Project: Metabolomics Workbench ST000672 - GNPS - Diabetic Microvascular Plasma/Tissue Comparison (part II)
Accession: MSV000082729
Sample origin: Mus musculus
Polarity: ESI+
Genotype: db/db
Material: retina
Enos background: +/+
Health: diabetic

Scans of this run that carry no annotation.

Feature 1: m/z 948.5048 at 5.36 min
948.5022,100 533.2305,62 861.4693,22 503.1828,3

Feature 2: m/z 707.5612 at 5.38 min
707.5592,100 648.4952,25 524.4979,21 494.4969,4 184.0676,3 518.4904,2 500.4822,2 413.2711,1 185.0718,1 647.2232,1

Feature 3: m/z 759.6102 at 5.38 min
701.5584,100 184.0720,23 759.6215,12 618.4368,6 716.4333,4 618.4869,4 700.4340,3 519.4771,3 699.2937,2

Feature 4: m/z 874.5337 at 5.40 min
874.5332,100 815.4592,15 691.4668,15 614.5181,9 613.5131,2 787.4585,1 669.4783,1 327.2891,1 811.7012,1 689.6520,1

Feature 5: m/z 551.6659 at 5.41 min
551.6691,100 59.0615,16 187.0351,11 88.1142,9 59.0713,4 324.3238,2

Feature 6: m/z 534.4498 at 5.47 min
88.1125,100 461.4164,17 397.0497,8 517.4387,8 143.1135,4 88.0773,4 474.2610,3 427.0828,3 532.7426,2

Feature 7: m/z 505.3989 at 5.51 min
505.3988,100 59.0624,28 432.3803,16 123.1125,9 115.0862,4 432.4048,2 56.0518,2 503.8528,1 115.0921,1 391.2912,1

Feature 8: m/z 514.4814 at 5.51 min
514.4793,100 88.1128,62 413.2664,11 454.3803,5 90.0712,2

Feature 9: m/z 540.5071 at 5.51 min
540.5090,100 372.9643,19 327.2032,18 59.0644,15 522.4794,14 88.1136,7 133.0849,5

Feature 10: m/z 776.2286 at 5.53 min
776.2300,100 355.0693,31 371.1033,31 445.1205,19 429.0873,17 281.0531,15 341.0161,14 503.1073,13 741.1765,9 717.4549,7

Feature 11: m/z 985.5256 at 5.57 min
985.5281,100 900.5446,53 717.4818,10 841.4799,10 941.5454,6 925.5207,4 903.5679,3 925.4861,3 591.3197,2 900.6829,2

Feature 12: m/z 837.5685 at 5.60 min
696.5038,100 695.5020,13 652.5359,5

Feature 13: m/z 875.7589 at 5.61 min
854.5666,100 855.5537,35 184.0730,34 855.5875,30 690.6412,28 788.4662,25 858.5528,24 854.6027,23 504.1891,20 503.1924,15

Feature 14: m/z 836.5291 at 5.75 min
651.5309,100 695.4985,77 836.5278,45 385.2734,6 341.3050,6 653.2053,4 398.2685,4 354.2873,4 833.8606,3 649.4574,3

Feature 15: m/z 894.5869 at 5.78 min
894.5817,100 836.5178,36 695.4996,33 651.5287,6 834.5133,5 836.6233,3 184.0715,2 747.4910,2 835.4344,2 807.5648,2

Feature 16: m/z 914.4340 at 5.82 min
869.3703,100 914.4268,87 856.5748,20 729.5753,13 751.2943,4 855.5703,2 791.3252,2

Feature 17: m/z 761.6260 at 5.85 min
703.5737,100 184.0734,33

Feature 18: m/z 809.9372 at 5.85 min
184.0747,100 652.5373,99 668.5323,94 751.5779,45 651.4369,33 185.0793,30 751.5470,26 184.0970,13 652.5095,12

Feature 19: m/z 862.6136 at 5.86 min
677.5464,100 804.5513,77 844.6149,13 520.5053,10 721.5088,9 184.0718,8 627.5366,4 264.2660,3 819.4909,2 538.5056,2

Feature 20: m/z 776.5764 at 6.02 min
635.5015,100 591.5302,14 184.0731,7

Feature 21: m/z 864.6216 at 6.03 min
723.5327,100 806.5684,48 184.0738,4 385.2744,3

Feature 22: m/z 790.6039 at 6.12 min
649.5164,100 732.5513,45 184.0727,9 605.5450,6 369.3527,2

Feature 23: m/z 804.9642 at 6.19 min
717.5889,100 184.0743,83 759.4200,48 367.1943,44 623.5003,43 624.5047,26 760.4362,25 802.4694,22 783.5770,22 745.4738,19

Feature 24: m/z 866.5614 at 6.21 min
808.5731,100 725.5364,31 807.5693,13 184.0737,9 681.5757,7 765.5228,7 624.5074,5 724.5358,2 185.0761,2

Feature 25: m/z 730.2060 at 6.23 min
184.0725,100 185.0763,13 712.5887,3

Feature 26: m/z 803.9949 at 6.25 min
783.5693,100 782.5634,69 784.5748,46 184.0733,43 662.5117,10 758.5703,10 803.9921,8 745.4850,6 761.4332,5 185.0779,5

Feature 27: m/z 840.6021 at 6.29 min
699.5314,100 655.5638,53 782.5675,19 184.0729,2

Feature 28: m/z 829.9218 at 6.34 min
646.4863,100 770.4761,92 742.5271,42 809.5897,34 601.5101,32 184.0736,28 808.5731,22 649.5175,22 804.5540,14 645.4733,13

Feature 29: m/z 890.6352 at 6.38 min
832.5817,100 705.5792,18 872.6429,11 184.0728,10 548.5395,9 759.5686,4 264.2691,3 791.5372,2

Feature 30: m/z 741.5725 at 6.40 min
600.5064,100 599.5034,10 313.2744,7 314.2777,6

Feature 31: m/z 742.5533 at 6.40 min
601.5120,100 600.5057,11 627.5319,9 599.4988,7 314.2769,4 313.2729,3 315.2818,2

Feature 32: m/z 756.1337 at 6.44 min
184.0728,100 732.5516,57 697.4600,51 573.4943,40 697.5212,28 734.5738,19 600.5232,13 572.4661,13 570.5259,13 86.0949,5

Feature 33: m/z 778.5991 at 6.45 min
637.5204,100 720.5532,15 184.0728,7

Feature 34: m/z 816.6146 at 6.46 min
675.5326,100 758.5689,20 184.0729,3 631.5601,2

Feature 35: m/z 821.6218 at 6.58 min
184.0729,100 734.5688,67 185.0765,14 818.9569,5

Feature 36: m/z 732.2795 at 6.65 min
184.0736,100 185.0760,15 714.5961,5 730.2658,3 125.0000,3

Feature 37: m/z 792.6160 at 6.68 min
651.5315,100 734.5671,32 184.0733,13

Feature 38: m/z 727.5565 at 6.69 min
586.5222,100 363.2787,96 362.2773,78 364.2761,73 366.2663,52 365.2644,49 361.2721,40 367.2688,17 585.5112,15 584.5165,13

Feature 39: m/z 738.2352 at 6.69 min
184.0726,100 185.0754,46 186.0771,44 734.5679,19 724.5220,8 187.0798,7 735.5637,7 597.5118,5 124.9997,4 583.4955,4

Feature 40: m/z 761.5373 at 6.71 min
184.0728,100 185.0753,38 759.1561,12 125.0000,7 86.0975,3

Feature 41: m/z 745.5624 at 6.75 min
734.5649,100 184.0726,69 604.5361,62 697.4753,13 573.4831,10 185.0761,10 478.3300,7 603.5320,5 551.5043,5 735.5694,5

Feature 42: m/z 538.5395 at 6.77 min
520.5089,100 264.2684,86 282.2787,11 502.4973,11 252.2675,8 490.4985,3

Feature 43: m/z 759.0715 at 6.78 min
184.0730,100 756.5457,21 734.5643,18 735.5701,12 185.0761,9 757.5323,8 757.5607,8 124.9993,3 723.4969,3 574.4888,3

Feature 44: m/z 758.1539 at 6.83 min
184.0731,100 756.5469,2 185.0742,2

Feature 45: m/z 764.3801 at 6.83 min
184.0725,100 623.5049,50 186.0768,44 185.0764,38 579.5325,25 187.0823,11 386.2769,5 387.2824,4

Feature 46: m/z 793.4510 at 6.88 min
652.5359,100 651.5333,48 654.2136,6 653.6064,4 654.5964,4 654.0109,4 341.3061,3 650.4590,3 791.0250,3 342.3093,3

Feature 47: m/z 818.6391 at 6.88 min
677.5498,100 760.5842,69 184.0733,11 633.5817,7

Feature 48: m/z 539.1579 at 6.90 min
539.1617,100 506.1053,29 283.0482,28 282.0491,26 522.1368,24 284.0517,21 281.0516,15 521.5104,13 418.0353,12 344.0187,10

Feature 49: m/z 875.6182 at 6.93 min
651.5341,100 788.6010,39 875.6082,35 760.5876,29 774.5427,11 184.0724,6 787.6212,4 690.5444,4 787.5963,4 446.3074,3

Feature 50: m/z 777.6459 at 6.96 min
777.6360,100 184.0729,51 636.5413,51 386.2759,43 414.3082,40 385.2729,33 413.3044,28 392.2902,21 364.2587,19 393.2943,16

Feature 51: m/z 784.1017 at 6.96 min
184.0725,100 724.4905,22 600.5067,13 782.0751,10 725.5067,8 578.5217,8 734.5610,8 760.5903,8 627.5351,7 756.5581,7

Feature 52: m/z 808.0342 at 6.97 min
184.0729,100 652.5327,45 787.6025,40 786.6100,19 788.6067,17 786.5789,13 185.0776,12 666.5605,9 124.9997,5 762.5915,5

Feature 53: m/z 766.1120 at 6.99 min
625.5202,100 184.0739,70 624.5131,35 651.5381,31 581.5359,18 388.3088,15 749.5002,12 603.5496,11 624.5493,11 624.4920,9

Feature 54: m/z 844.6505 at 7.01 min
786.5977,100 844.6378,39 184.0726,11 659.5936,10 703.5627,8 761.5866,2

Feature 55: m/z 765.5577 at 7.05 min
765.5536,100 624.5084,29 580.5370,16 388.2930,6 387.2908,5 184.0745,3 378.2777,3 362.2790,2 405.2948,2 379.2791,2

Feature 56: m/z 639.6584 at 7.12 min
88.1136,100 534.5242,44 552.5350,18 264.2682,13 516.5124,4

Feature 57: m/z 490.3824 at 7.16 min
473.3985,100 207.1012,43 100.1137,14 165.0907,14 431.3992,2 83.0862,2 431.3798,2

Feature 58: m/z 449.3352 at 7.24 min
449.3388,100 59.0638,58 350.3451,2

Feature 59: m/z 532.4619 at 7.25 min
515.4119,100 329.2143,43 143.0163,36 115.0216,5 55.0213,4 161.0267,3 347.2242,3 89.0070,3

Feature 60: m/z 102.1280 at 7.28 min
102.1293,100 60.0481,59 60.0849,35 58.0678,3 74.0974,1 57.0725,1
